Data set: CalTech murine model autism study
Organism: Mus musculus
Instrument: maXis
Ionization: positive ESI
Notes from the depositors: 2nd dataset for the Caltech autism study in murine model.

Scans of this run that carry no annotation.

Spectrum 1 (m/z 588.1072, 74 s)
136.039 75
136.061 1000
137.063 86
178.071 120
232.092 68
348.074 133
428.030 316
524.050 107
542.063 152
588.115 742

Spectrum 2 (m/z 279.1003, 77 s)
84.043 101
104.053 157
120.077 180
133.029 173
150.056 187
158.995 164
177.008 297
195.015 117
237.028 239
279.103 1000

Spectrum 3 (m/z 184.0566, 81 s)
97.968 312
98.974 80
138.067 62
140.001 70
141.958 208
158.010 62
159.966 186
166.985 74
181.000 66
184.056 1000

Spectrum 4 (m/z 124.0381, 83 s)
80.049 38
96.040 56
124.039 1000

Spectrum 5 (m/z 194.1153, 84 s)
98.975 153
121.015 144
130.961 144
134.944 140
135.001 135
142.952 126
143.089 158
150.965 162
153.977 171
194.116 1000

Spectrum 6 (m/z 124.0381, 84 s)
123.054 1000
123.079 47
124.038 734
124.084 108

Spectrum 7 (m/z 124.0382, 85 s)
80.041 38
88.949 45
122.019 107
124.037 1000

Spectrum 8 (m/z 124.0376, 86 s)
98.976 54
105.045 79
124.038 1000

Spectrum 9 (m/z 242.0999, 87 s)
98.977 1000
112.035 391
128.066 437
141.001 406
155.969 469
156.980 469
181.936 375
195.114 391
200.997 422
219.044 500

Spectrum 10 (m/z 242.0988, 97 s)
98.975 72
112.035 75
116.988 115
127.047 75
140.004 209
154.082 77
155.972 247
161.960 72
218.041 90
242.102 1000

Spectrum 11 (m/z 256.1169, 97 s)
85.026 228
111.988 122
112.054 106
132.957 270
153.979 135
155.975 1000
173.983 386
194.978 125
195.139 174
256.116 743

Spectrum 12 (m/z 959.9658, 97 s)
360.003 86
377.064 86
635.801 89
708.005 86
743.499 95
759.869 86
782.882 80
921.995 107
957.995 156
959.970 1000

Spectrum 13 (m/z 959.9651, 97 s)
272.111 151
330.031 221
435.406 146
454.755 151
603.034 166
668.074 146
761.521 161
850.345 171
957.980 161
959.961 1000

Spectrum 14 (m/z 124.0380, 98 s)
78.036 55
124.039 1000

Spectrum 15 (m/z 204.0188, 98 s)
98.974 747
116.986 154
132.959 151
158.969 253
158.997 712
162.010 120
163.016 168
176.982 1000
186.973 123
195.018 452

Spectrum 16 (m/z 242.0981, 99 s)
140.004 136
158.012 241
182.976 168
197.133 195
198.944 123
200.025 250
223.037 132
225.901 127
240.099 177
242.099 1000

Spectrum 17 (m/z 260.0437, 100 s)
98.974 420
113.031 191
158.994 857
177.007 1000
195.017 462
200.020 299
218.096 181
219.027 188
237.031 198
243.130 201

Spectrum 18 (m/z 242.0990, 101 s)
122.057 97
127.046 104
140.000 235
150.971 111
151.998 107
155.976 228
177.008 100
182.980 225
218.033 208
242.102 1000

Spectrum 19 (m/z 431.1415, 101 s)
120.082 110
136.063 120
137.044 1000
138.047 77
182.970 72
186.126 72
292.849 92
297.034 74
305.346 82
344.050 87

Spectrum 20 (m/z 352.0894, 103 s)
97.027 389
112.049 1000
122.022 101
136.068 89
148.047 89
160.991 95
162.042 101
189.037 125
243.875 101
315.028 110

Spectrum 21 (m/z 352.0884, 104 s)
95.022 73
97.027 250
112.009 66
112.049 1000
113.062 92
116.931 75
118.928 97
173.026 73
185.085 105
227.067 90

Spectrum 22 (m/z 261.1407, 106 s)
98.974 1000
139.986 148
158.010 178
158.997 814
177.006 742
195.019 409
218.037 159
219.021 136
243.133 193
244.128 189

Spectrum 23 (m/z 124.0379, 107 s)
80.049 283
84.955 81
96.042 47
106.027 79
124.037 1000

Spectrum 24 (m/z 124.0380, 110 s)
78.034 132
98.969 82
100.023 100
124.038 1000

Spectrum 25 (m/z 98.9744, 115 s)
97.970 47
98.058 38
98.975 1000
99.212 29
99.313 19

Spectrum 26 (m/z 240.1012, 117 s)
97.025 33
113.032 41
128.036 40
160.937 36
171.969 33
177.009 36
195.023 32
200.972 37
218.026 36
240.101 1000

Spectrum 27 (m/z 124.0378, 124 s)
80.980 70
124.038 1000

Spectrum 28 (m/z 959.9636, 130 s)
454.929 101
543.126 118
659.000 109
796.909 101
800.478 126
801.399 109
827.945 118
835.533 122
957.988 311
959.968 1000

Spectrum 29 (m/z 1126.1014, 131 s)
132.077 33
146.057 31
188.070 359
189.073 68
205.096 1000
206.097 76
921.926 35
922.006 338
923.025 74

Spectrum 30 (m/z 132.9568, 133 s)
86.097 1000
114.928 153
116.930 221
121.012 252
132.957 359

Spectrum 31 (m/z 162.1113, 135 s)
98.973 159
100.969 51
101.019 62
102.968 143
111.005 64
120.977 51
142.999 64
144.975 117
153.005 62
162.113 1000

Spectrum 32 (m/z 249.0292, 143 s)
98.975 584
116.984 210
144.979 131
146.996 150
189.005 1000
201.118 178
202.003 140
207.026 500
222.001 135
225.033 164

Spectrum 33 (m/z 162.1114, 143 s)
98.974 318
100.975 115
102.968 206
118.942 94
126.034 97
134.994 71
145.007 115
151.931 76
154.959 65
162.109 1000

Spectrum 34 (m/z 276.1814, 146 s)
85.027 282
130.066 85
132.955 203
136.080 85
142.955 79
176.999 130
198.956 85
199.091 121
251.083 82
276.182 1000

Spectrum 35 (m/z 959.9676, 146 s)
188.078 220
264.086 121
565.927 220
613.183 159
685.947 129
810.062 129
843.988 129
869.923 125
957.982 185
959.965 1000

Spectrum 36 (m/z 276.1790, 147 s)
85.027 170
98.974 130
107.067 85
115.076 85
155.976 125
174.967 113
217.107 134
258.056 101
274.174 101
276.178 1000

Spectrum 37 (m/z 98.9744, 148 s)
98.975 1000

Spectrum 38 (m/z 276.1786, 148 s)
85.026 338
132.957 239
155.978 232
158.994 197
173.987 148
174.966 232
195.007 158
199.094 204
217.109 176
276.179 1000

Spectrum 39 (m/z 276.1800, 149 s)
85.030 128
98.974 146
142.954 176
145.048 143
155.973 346
174.968 131
191.969 176
192.978 119
207.135 119
276.181 1000

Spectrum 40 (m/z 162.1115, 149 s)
84.961 365
98.976 795
99.975 185
116.985 414
117.067 88
144.980 498
145.008 273
146.012 133
151.000 112
162.110 1000

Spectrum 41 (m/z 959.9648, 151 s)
157.077 107
188.067 92
613.606 107
669.828 99
781.018 121
883.969 125
902.489 96
922.013 254
958.002 375
959.965 1000

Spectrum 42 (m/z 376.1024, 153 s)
97.029 85
135.124 79
136.061 1000
145.012 77
184.856 87
188.073 103
196.955 120
276.075 95
312.162 87
327.954 85

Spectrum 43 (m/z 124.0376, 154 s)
78.034 148
79.053 99
80.047 161
81.070 74
96.064 119
124.038 1000

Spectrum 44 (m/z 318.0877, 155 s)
136.931 144
147.070 144
159.093 140
187.078 140
202.004 140
213.977 158
218.067 209
239.041 181
258.061 172
276.075 1000

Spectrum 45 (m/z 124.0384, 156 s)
80.050 55
83.023 66
95.047 43
124.038 1000

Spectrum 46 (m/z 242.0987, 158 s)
84.082 70
98.974 149
140.002 151
151.980 70
158.991 211
177.005 94
197.002 72
200.979 82
234.953 82
242.096 1000

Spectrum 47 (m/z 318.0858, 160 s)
127.997 463
156.004 154
158.998 172
184.005 137
185.162 163
200.062 507
213.161 357
250.059 145
276.075 1000
316.195 141

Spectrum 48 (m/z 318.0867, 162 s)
128.011 80
189.004 60
232.000 60
258.062 300
276.074 1000
277.044 60
277.079 131
292.053 103
294.083 342
302.010 93

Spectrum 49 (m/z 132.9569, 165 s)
87.101 529
113.963 568
115.073 412
117.052 431
132.955 1000

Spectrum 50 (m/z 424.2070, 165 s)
118.064 103
130.066 79
146.061 72
184.099 155
188.072 729
202.110 101
205.099 613
220.116 1000
221.121 109
242.105 72

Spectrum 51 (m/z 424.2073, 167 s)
144.078 87
146.057 239
159.091 87
188.068 458
202.110 131
205.096 257
220.116 1000
221.118 80
279.067 80
363.001 60

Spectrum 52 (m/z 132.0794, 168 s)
84.958 51
86.095 116
115.056 34
132.082 1000

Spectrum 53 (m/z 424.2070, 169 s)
136.060 140
146.060 277
184.095 120
188.065 391
202.104 210
205.091 350
206.096 254
220.117 1000
221.117 198
337.049 181

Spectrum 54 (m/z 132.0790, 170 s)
84.012 82
86.094 66
90.014 79
90.940 57
117.057 74
129.021 76
132.080 1000

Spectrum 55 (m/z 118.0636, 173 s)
89.036 99
91.045 63
98.972 163
118.065 1000

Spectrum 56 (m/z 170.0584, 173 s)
102.015 122
110.974 165
115.051 79
124.002 104
128.023 85
142.062 143
143.072 122
146.995 82
155.113 91
170.060 1000

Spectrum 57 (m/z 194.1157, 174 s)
98.973 76
131.965 42
132.955 76
134.940 43
135.043 184
136.047 70
150.053 104
160.034 46
171.991 63
194.115 1000

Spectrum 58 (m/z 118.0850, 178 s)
116.969 36
116.984 81
117.068 138
117.933 48
118.086 1000

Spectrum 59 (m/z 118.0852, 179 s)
98.975 180
118.085 1000

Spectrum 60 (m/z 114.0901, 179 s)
90.948 54
104.023 65
114.091 1000

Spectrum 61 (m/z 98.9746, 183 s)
87.003 239
90.948 83
98.974 1000

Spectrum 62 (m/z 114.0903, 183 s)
90.946 62
97.990 101
114.090 1000

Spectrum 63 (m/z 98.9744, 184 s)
82.997 82
87.005 62
98.974 1000

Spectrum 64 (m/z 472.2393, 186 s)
129.100 465
185.159 97
199.066 95
199.106 95
213.156 137
226.119 325
229.127 89
244.126 106
470.250 148
472.242 1000

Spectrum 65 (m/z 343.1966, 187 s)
84.082 149
86.095 216
102.056 117
107.969 108
130.051 123
136.073 211
182.117 146
213.085 111
230.112 383
343.197 1000

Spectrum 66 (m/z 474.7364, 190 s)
86.098 244
129.101 655
133.062 310
185.162 248
213.158 446
224.040 167
236.049 202
472.273 233
473.136 198
474.733 1000

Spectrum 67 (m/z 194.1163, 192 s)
98.973 163
135.043 407
148.058 118
153.981 312
171.986 299
173.015 118
174.978 140
176.969 127
177.016 136
194.118 1000

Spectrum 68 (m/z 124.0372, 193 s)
80.049 57
82.012 68
84.957 57
124.039 1000

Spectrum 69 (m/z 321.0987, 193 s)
84.043 756
130.047 902
179.050 206
205.068 385
231.043 607
235.017 211
313.094 252
319.130 239
319.190 493
321.098 1000

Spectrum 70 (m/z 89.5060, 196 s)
78.000 225
79.637 46
86.006 191
87.005 1000
87.501 80

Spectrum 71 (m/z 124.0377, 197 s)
78.033 58
80.049 106
82.979 54
84.961 160
90.947 54
106.026 48
113.960 60
124.038 1000

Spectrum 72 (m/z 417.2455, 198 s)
84.083 145
86.094 147
175.118 260
197.130 96
201.123 176
203.103 113
231.106 104
415.157 120
415.221 376
417.241 1000

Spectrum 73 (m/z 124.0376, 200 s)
99.946 53
101.962 64
113.961 91
124.039 1000

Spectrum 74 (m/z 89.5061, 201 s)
77.997 161
78.020 110
86.007 191
86.025 78
87.004 1000
87.110 39

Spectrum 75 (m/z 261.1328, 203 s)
86.095 303
98.972 152
140.003 322
146.092 161
158.019 199
158.999 194
177.006 379
180.059 223
195.017 455
261.135 1000

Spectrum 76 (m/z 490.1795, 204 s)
173.094 112
181.102 129
213.120 129
290.116 118
292.130 112
393.122 163
401.351 108
487.253 135
488.261 173
490.178 1000

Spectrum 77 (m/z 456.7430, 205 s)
84.042 135
102.053 95
129.101 101
136.067 120
173.092 99
298.092 193
397.208 133
407.214 95
454.262 106
456.744 1000

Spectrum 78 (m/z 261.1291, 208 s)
118.066 131
120.081 150
155.108 96
158.997 257
177.011 145
188.075 120
195.017 156
201.100 90
206.047 115
261.129 1000

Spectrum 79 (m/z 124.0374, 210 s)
80.045 57
83.061 80
84.077 35
89.040 37
113.963 98
124.038 1000

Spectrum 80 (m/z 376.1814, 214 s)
86.095 226
104.051 252
116.071 354
129.106 261
136.070 513
185.060 239
221.092 372
269.122 270
374.203 323
376.182 1000

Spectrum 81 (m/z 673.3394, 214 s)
138.053 60
147.092 71
155.079 121
186.079 88
217.118 1000
218.121 120
254.150 63
420.197 85
470.262 197
673.343 856

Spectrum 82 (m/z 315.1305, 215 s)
84.079 434
86.097 276
110.071 365
132.079 256
136.072 296
156.078 276
210.091 340
227.079 266
227.142 281
315.132 1000

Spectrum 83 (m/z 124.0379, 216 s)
80.048 43
84.957 54
96.045 96
98.009 52
100.944 42
112.015 49
113.963 224
124.038 1000

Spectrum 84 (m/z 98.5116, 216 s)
77.998 217
87.002 355
87.507 282
89.504 210
98.512 1000

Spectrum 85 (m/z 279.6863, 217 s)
98.975 753
136.068 493
147.113 904
148.110 493
158.998 1000
167.047 548
183.146 932
185.079 466
206.147 685
278.131 808

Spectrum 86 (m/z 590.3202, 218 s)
84.044 54
84.079 105
129.101 295
183.146 125
185.093 84
195.079 49
243.145 61
587.804 86
588.294 60
590.320 1000

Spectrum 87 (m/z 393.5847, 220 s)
129.100 100
136.060 1000
137.063 93
172.085 89
198.068 92
243.085 247
348.069 390
349.068 118
359.133 69
391.707 66

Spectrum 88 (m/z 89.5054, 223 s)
87.004 1000
87.215 52

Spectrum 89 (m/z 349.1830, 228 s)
84.082 71
86.095 77
185.098 131
235.073 73
269.164 69
313.182 87
332.093 69
333.714 96
347.186 92
349.179 1000

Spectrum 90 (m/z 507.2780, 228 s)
86.095 408
129.099 441
157.100 258
167.122 214
211.142 314
214.125 221
402.209 237
505.230 308
505.742 254
507.277 1000

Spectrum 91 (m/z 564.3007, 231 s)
129.099 125
159.094 125
185.094 136
266.163 125
447.209 140
559.942 119
561.246 173
562.311 175
562.758 156
564.303 1000

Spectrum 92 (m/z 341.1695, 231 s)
136.076 317
140.069 305
163.074 300
164.069 905
175.116 356
214.100 356
250.158 383
257.120 294
310.667 356
341.172 1000

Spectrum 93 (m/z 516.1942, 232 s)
86.098 46
167.117 59
171.059 45
231.060 37
318.143 34
419.139 37
488.202 121
513.218 34
514.279 35
516.195 1000

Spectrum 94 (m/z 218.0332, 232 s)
98.972 980
116.983 560
120.075 1000
131.000 580
146.097 620
158.999 920
168.007 560
189.100 620
195.018 720
199.142 600

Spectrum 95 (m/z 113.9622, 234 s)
90.947 149
113.964 1000

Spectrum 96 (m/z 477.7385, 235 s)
86.095 270
116.071 152
129.099 167
156.078 249
187.141 126
203.101 126
392.162 134
421.478 136
475.749 226
477.734 1000

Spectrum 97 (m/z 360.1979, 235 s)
86.095 389
156.111 295
157.132 356
247.111 564
263.140 322
267.150 329
321.223 645
321.724 618
353.015 302
360.197 1000

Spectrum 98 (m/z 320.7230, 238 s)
84.081 85
86.095 170
129.103 169
130.085 88
143.117 1000
171.112 466
244.165 885
284.196 115
285.207 162
320.724 250

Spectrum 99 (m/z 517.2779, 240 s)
86.094 224
102.054 233
129.101 385
130.050 421
167.078 180
244.133 194
514.783 186
514.941 252
515.282 302
517.279 1000

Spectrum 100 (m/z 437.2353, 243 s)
86.097 135
114.092 85
130.051 72
185.126 75
203.083 79
251.107 72
257.117 104
297.105 109
432.898 75
437.235 1000

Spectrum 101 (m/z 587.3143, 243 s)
84.081 121
86.097 155
102.055 119
104.052 133
129.103 258
136.074 119
185.093 143
199.105 133
585.324 163
587.316 1000

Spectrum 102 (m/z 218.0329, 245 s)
87.043 667
98.973 714
119.050 667
129.072 762
139.998 785
143.072 619
153.014 810
158.998 714
185.023 1000
195.055 881

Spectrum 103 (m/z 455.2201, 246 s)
86.093 200
102.053 144
116.072 327
120.078 165
183.147 125
186.108 121
311.169 146
397.690 295
452.530 128
455.220 1000

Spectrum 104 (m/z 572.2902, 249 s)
84.045 165
86.095 202
129.101 488
227.100 448
244.127 158
478.260 165
569.268 187
569.314 177
570.313 219
572.287 1000

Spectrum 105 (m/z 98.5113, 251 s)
77.998 1000
87.003 416

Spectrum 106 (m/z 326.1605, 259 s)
85.027 469
128.029 141
159.040 141
184.067 156
224.225 148
224.945 148
268.083 180
273.019 145
303.877 145
326.156 1000

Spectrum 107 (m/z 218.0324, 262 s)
107.049 539
116.986 808
151.140 750
158.996 1000
171.000 654
177.003 981
186.933 712
194.977 519
201.015 558
201.072 539

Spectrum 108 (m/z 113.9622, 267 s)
90.950 247
113.963 1000

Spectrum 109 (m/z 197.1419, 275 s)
86.992 303
99.044 142
105.000 133
136.052 137
155.974 1000
168.176 156
173.983 763
174.982 142
185.102 166
186.180 251

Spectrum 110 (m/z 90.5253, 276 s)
77.998 305
78.998 104
82.992 77
87.003 1000
88.022 87

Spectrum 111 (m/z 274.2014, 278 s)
85.027 204
133.109 87
144.103 97
150.087 95
159.063 90
170.056 100
170.098 82
215.124 97
272.149 72
274.198 1000

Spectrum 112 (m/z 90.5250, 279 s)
77.997 85
78.498 105
79.515 111
82.996 108
83.497 98
87.004 1000
87.505 209

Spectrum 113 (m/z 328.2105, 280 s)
97.093 81
125.096 101
141.091 101
171.014 70
192.985 81
195.004 77
199.996 81
213.220 72
326.651 70
328.213 1000

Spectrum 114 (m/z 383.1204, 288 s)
121.082 89
129.079 103
140.068 105
158.081 89
185.072 89
185.098 114
196.083 100
353.158 89
381.334 92
383.123 1000

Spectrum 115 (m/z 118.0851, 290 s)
76.923 115
98.975 206
118.084 1000

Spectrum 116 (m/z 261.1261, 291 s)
100.109 74
116.018 88
139.995 108
158.099 354
158.177 68
158.994 78
162.028 104
177.006 150
244.097 100
261.128 1000

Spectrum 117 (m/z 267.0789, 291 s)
86.007 125
135.089 137
136.062 129
176.089 171
177.049 209
180.046 209
187.088 137
219.021 129
249.259 160
267.076 1000

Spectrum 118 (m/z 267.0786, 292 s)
107.087 84
121.104 81
132.010 125
136.077 81
180.050 112
203.008 84
221.929 84
249.069 91
250.962 86
267.077 1000
